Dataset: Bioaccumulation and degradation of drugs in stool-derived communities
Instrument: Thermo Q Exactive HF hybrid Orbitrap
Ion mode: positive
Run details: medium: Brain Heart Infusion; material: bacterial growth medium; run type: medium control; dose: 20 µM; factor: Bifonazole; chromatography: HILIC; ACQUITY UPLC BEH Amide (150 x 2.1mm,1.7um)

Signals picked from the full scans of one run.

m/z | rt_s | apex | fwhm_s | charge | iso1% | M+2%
484.3132 | 133 | 6.7e5 | 3 | - | - | -
232.1677 | 133 | 6.6e5 | 4 | - | - | -
199.1078 | 133 | 4.7e5 | 4 | - | - | -
132.5722 | 133 | 4.1e5 | 3 | - | - | -
483.2873 | 133 | 3.3e5 | 4 | - | - | -
318.1658 | 133 | 3.3e5 | 5 | - | - | -
689.4348 | 133 | 2.2e6 | 3 | 1 | 36 | 10
345.2210 | 133 | 1.4e6 | 3 | 2 | 43 | -
225.1236 | 133 | 1.3e6 | 5 | - | - | -
317.1818 | 133 | 1.0e6 | 3 | - | - | -
203.1292 | 133 | 9.1e5 | 2 | - | - | -
193.0972 | 133 | 5.6e5 | 2 | - | - | -
219.0975 | 133 | 4.8e5 | 3 | - | - | -
653.3394 | 133 | 4.8e5 | 3 | - | - | -
272.1605 | 133 | 4.3e5 | 2 | - | - | -
265.6523 | 133 | 4.3e5 | 2 | - | - | -
291.1340 | 133 | 3.9e5 | 2 | - | - | -
233.1033 | 134 | 2.2e6 | 2 | - | - | -
338.1822 | 134 | 2.2e6 | 2 | 1 | 14 | -
419.2321 | 134 | 1.8e6 | 2 | 1 | 18 | -
709.0732 | 134 | 1.2e6 | 3 | 1 | 13 | -
279.0976 | 134 | 1.1e6 | 2 | 1 | 14 | -
228.1231 | 134 | 6.4e5 | 2 | - | - | -
162.0761 | 134 | 6.0e5 | 3 | - | - | -
719.0587 | 134 | 5.1e5 | 2 | - | - | -
501.0543 | 134 | 3.4e5 | 2 | - | - | -
713.0672 | 134 | 2.8e6 | 3 | 1 | 10 | 75
132.0656 | 134 | 2.5e6 | 2 | - | - | -
711.0700 | 134 | 2.0e6 | 3 | 1 | 10 | -
717.0613 | 134 | 1.3e6 | 3 | - | - | -
329.1499 | 134 | 1.1e6 | 3 | 1 | 17 | -
474.2350 | 134 | 7.7e5 | 3 | 1 | 27 | -
334.1398 | 134 | 4.7e5 | 2 | - | - | -
338.0502 | 134 | 4.0e5 | 2 | - | - | -
444.0571 | 134 | 3.6e5 | 2 | - | - | -
343.1877 | 135 | 3.0e6 | 2 | 1 | 14 | -
63.5394 | 135 | 2.9e6 | 2 | - | - | -
146.0811 | 135 | 1.8e6 | 3 | - | - | -
226.1184 | 135 | 5.7e5 | 3 | - | - | -
136.0758 | 135 | 4.1e5 | 5 | - | - | -
446.0537 | 135 | 4.1e5 | 2 | - | - | -
63.7897 | 135 | 3.5e5 | 2 | - | - | -
202.0822 | 135 | 3.1e6 | 2 | - | - | -
160.1080 | 135 | 2.6e6 | 2 | - | - | -
247.1079 | 135 | 2.3e6 | 2 | - | - | -
185.0556 | 135 | 1.2e6 | 2 | - | - | -
213.0867 | 135 | 1.0e6 | 2 | - | - | -
332.1273 | 135 | 7.4e5 | 2 | - | - | -
229.0832 | 135 | 5.9e5 | 2 | - | - | -
169.0608 | 135 | 4.5e5 | 2 | - | - | -
86.9090 | 135 | 4.2e5 | 3 | - | - | -
119.0898 | 135 | 3.6e5 | 9 | - | - | -
187.0713 | 135 | 3.6e5 | 3 | - | - | -
375.1911 | 136 | 1.8e6 | 1 | - | - | -
336.1917 | 136 | 1.5e6 | 2 | - | - | -
63.7903 | 136 | 1.4e6 | 2 | - | - | -
490.2758 | 136 | 1.3e6 | 4 | - | - | -
157.1084 | 136 | 1.3e6 | 3 | - | - | -
159.1240 | 136 | 1.1e6 | 2 | - | - | -
167.0815 | 136 | 8.0e5 | 2 | - | - | -
371.1928 | 136 | 6.8e5 | 2 | - | - | -
427.2071 | 136 | 6.2e5 | 2 | - | - | -
468.2292 | 136 | 5.8e5 | 2 | - | - | -
194.1288 | 136 | 5.8e5 | 2 | - | - | -
496.2763 | 136 | 4.5e5 | 2 | - | - | -
141.1022 | 136 | 3.7e6 | 2 | - | - | -
216.0978 | 136 | 3.0e6 | 3 | - | - | -
273.1917 | 136 | 2.3e6 | 2 | - | - | -
196.0967 | 136 | 1.9e6 | 2 | - | - | -
253.0305 | 136 | 1.5e6 | 1 | - | - | -
287.1715 | 136 | 1.3e6 | 2 | - | - | -
84.9116 | 136 | 1.2e6 | 3 | - | - | -
199.0714 | 136 | 1.1e6 | 3 | - | - | -
63.7914 | 136 | 9.4e5 | 2 | - | - | -
256.1296 | 136 | 6.6e5 | 2 | - | - | -
237.1343 | 136 | 6.0e5 | 2 | - | - | -
223.1075 | 136 | 5.2e5 | 2 | - | - | -
257.1496 | 136 | 5.0e5 | 4 | - | - | -
445.3017 | 136 | 4.7e5 | 2 | - | - | -
224.1396 | 136 | 3.8e5 | 2 | - | - | -
201.1235 | 136 | 3.4e5 | 4 | - | - | -
229.0641 | 136 | 3.6e6 | 2 | - | - | -
227.1390 | 136 | 3.2e6 | 2 | - | - | -
260.1428 | 136 | 3.1e6 | 2 | - | - | -
408.2239 | 136 | 1.5e6 | 2 | - | - | -
210.1006 | 136 | 1.5e6 | 1 | - | - | -
601.3346 | 136 | 1.0e6 | 2 | - | - | -
213.1598 | 136 | 6.8e5 | 6 | - | - | -
110.0715 | 136 | 6.4e5 | 1 | - | - | -
417.2165 | 136 | 6.2e5 | 4 | - | - | -
288.1555 | 136 | 5.5e5 | 4 | - | - | -
130.0500 | 136 | 5.0e5 | 6 | - | - | -
84.0812 | 137 | 2.7e6 | 2 | - | - | -
269.1260 | 137 | 1.7e6 | 2 | - | - | -
332.2180 | 137 | 1.4e6 | 9 | - | - | -
477.2378 | 137 | 1.2e6 | 3 | - | - | -
215.1391 | 137 | 8.9e5 | 3 | - | - | -
515.1939 | 137 | 8.5e5 | 2 | - | - | -
146.0601 | 137 | 3.2e6 | 2 | - | - | -
499.1986 | 137 | 3.1e6 | 2 | - | - | -
159.0918 | 137 | 2.2e6 | 2 | - | - | -
132.0809 | 137 | 1.8e6 | 2 | - | - | -
145.1083 | 137 | 1.6e6 | 2 | - | - | -
190.0862 | 137 | 1.5e6 | 2 | - | - | -
409.1868 | 137 | 1.2e6 | 2 | - | - | -
96.3098 | 137 | 1.0e6 | 2 | - | - | -
96.3116 | 137 | 6.9e5 | 2 | - | - | -
272.1608 | 137 | 6.4e5 | 2 | - | - | -
537.1548 | 137 | 6.4e5 | 2 | - | - | -
320.1715 | 137 | 6.2e5 | 2 | - | - | -
102.0467 | 137 | 5.5e5 | 2 | - | - | -
712.4133 | 137 | 5.1e5 | 4 | - | - | -
210.1286 | 138 | 3.9e6 | 2 | - | - | -
144.0809 | 138 | 3.0e6 | 2 | - | - | -
91.0546 | 138 | 2.6e6 | 2 | - | - | -
130.0651 | 138 | 2.2e6 | 3 | - | - | -
664.1915 | 138 | 2.0e6 | 2 | - | - | -
206.0946 | 138 | 1.8e6 | 2 | - | - | -
315.1818 | 138 | 1.3e6 | 2 | - | - | -
207.1129 | 138 | 1.3e6 | 3 | - | - | -
315.9305 | 138 | 1.1e6 | 2 | - | - | -
93.0702 | 138 | 1.1e6 | 2 | - | - | -
77.0394 | 138 | 9.6e5 | 2 | - | - | -
192.0958 | 138 | 6.6e5 | 2 | - | - | -
121.0650 | 138 | 5.5e5 | 2 | - | - | -
457.1963 | 138 | 3.0e6 | 2 | - | - | -
282.0486 | 138 | 2.9e6 | 3 | - | - | -
484.0440 | 138 | 2.6e6 | 2 | - | - | -
648.0678 | 138 | 1.7e6 | 2 | - | - | -
447.0310 | 138 | 1.6e6 | 2 | - | - | -
353.1375 | 138 | 1.2e6 | 2 | - | - | -
244.0929 | 138 | 1.2e6 | 3 | - | - | -
166.6872 | 138 | 1.1e6 | 2 | - | - | -
121.0779 | 138 | 9.9e5 | 2 | - | - | -
114.8929 | 138 | 9.3e5 | 3 | - | - | -
364.9703 | 138 | 8.7e5 | 2 | - | - | -
60.4989 | 138 | 7.6e5 | 2 | - | - | -
317.9282 | 138 | 7.6e5 | 2 | - | - | -
302.5183 | 138 | 4.5e5 | 3 | - | - | -
112.8959 | 138 | 3.5e6 | 3 | - | - | -
528.9943 | 138 | 2.6e6 | 2 | - | - | -
404.1349 | 138 | 1.5e6 | 3 | - | - | -
112.0508 | 138 | 1.3e6 | 3 | - | - | -
201.0888 | 138 | 1.1e6 | 4 | - | - | -
545.1177 | 138 | 1.1e6 | 2 | - | - | -
79.9902 | 138 | 7.1e5 | 4 | - | - | -
131.1180 | 139 | 4.3e6 | 2 | - | - | -
409.9208 | 139 | 3.7e6 | 2 | - | - | -
206.8859 | 139 | 2.7e6 | 2 | - | - | -
411.0485 | 139 | 2.2e6 | 2 | - | - | -
124.9227 | 139 | 1.9e6 | 2 | - | - | -
553.3344 | 139 | 1.9e6 | 6 | - | - | -
114.0915 | 139 | 1.5e6 | 8 | - | - | -
437.2162 | 139 | 1.5e6 | 4 | - | - | -
117.1024 | 139 | 1.2e6 | 2 | - | - | -
146.1651 | 139 | 1.1e6 | 6 | - | - | -
331.1169 | 139 | 1.0e6 | 3 | - | - | -
208.8842 | 139 | 6.9e5 | 2 | - | - | -
158.1176 | 139 | 6.5e5 | 5 | - | - | -
592.2936 | 139 | 6.1e5 | 2 | - | - | -
290.8472 | 139 | 3.9e6 | 3 | - | - | -
252.0455 | 139 | 1.9e6 | 4 | - | - | -
471.2006 | 139 | 1.5e6 | 2 | - | - | -
293.9731 | 139 | 1.4e6 | 2 | - | - | -
302.1500 | 139 | 1.4e6 | 3 | - | - | -
249.1269 | 139 | 8.6e5 | 2 | - | - | -
379.0620 | 139 | 7.7e5 | 2 | - | - | -
602.3661 | 139 | 5.9e5 | 2 | - | - | -
558.3130 | 139 | 5.0e5 | 3 | - | - | -
375.9364 | 139 | 4.4e6 | 2 | - | - | -
173.1286 | 139 | 2.4e6 | 3 | - | - | -
461.0254 | 139 | 2.1e6 | 2 | - | - | -
433.2446 | 139 | 1.9e6 | 3 | - | - | -
345.1842 | 139 | 1.4e6 | 2 | - | - | -
377.9344 | 139 | 1.3e6 | 2 | - | - | -
465.1749 | 139 | 1.2e6 | 2 | - | - | -
292.8453 | 139 | 1.1e6 | 2 | - | - | -
403.1488 | 139 | 8.9e5 | 2 | - | - | -
587.3182 | 139 | 7.8e5 | 3 | - | - | -
441.2346 | 139 | 5.2e5 | 2 | - | - | -
265.1117 | 140 | 3.7e6 | 3 | 1 | 17 | -
399.2600 | 140 | 2.3e6 | 4 | - | - | -
427.2188 | 140 | 2.1e6 | 3 | - | - | -
459.8974 | 140 | 1.7e6 | 2 | - | - | -
301.0950 | 140 | 1.5e6 | 5 | - | - | -
75.0322 | 140 | 7.4e5 | 2 | - | - | -
488.0968 | 140 | 6.5e5 | 3 | - | - | -
73.0292 | 140 | 4.5e5 | 2 | - | - | -
122.0714 | 140 | 3.6e5 | 3 | - | - | -
524.3078 | 140 | 2.3e6 | 4 | 1 | 29 | -
431.2322 | 140 | 1.8e6 | 3 | - | - | -
242.1612 | 140 | 1.7e6 | 4 | - | - | -
195.1605 | 140 | 1.7e6 | 2 | - | - | -
264.1109 | 140 | 1.3e6 | 2 | - | - | -
548.3073 | 140 | 1.1e6 | 2 | - | - | -
554.3377 | 140 | 7.1e5 | 6 | - | - | -
442.2656 | 140 | 5.4e5 | 4 | - | - | -
209.1284 | 141 | 2.8e6 | 4 | - | - | -
90.0553 | 141 | 2.3e6 | 6 | - | - | -
305.0663 | 141 | 1.5e6 | 3 | - | - | -
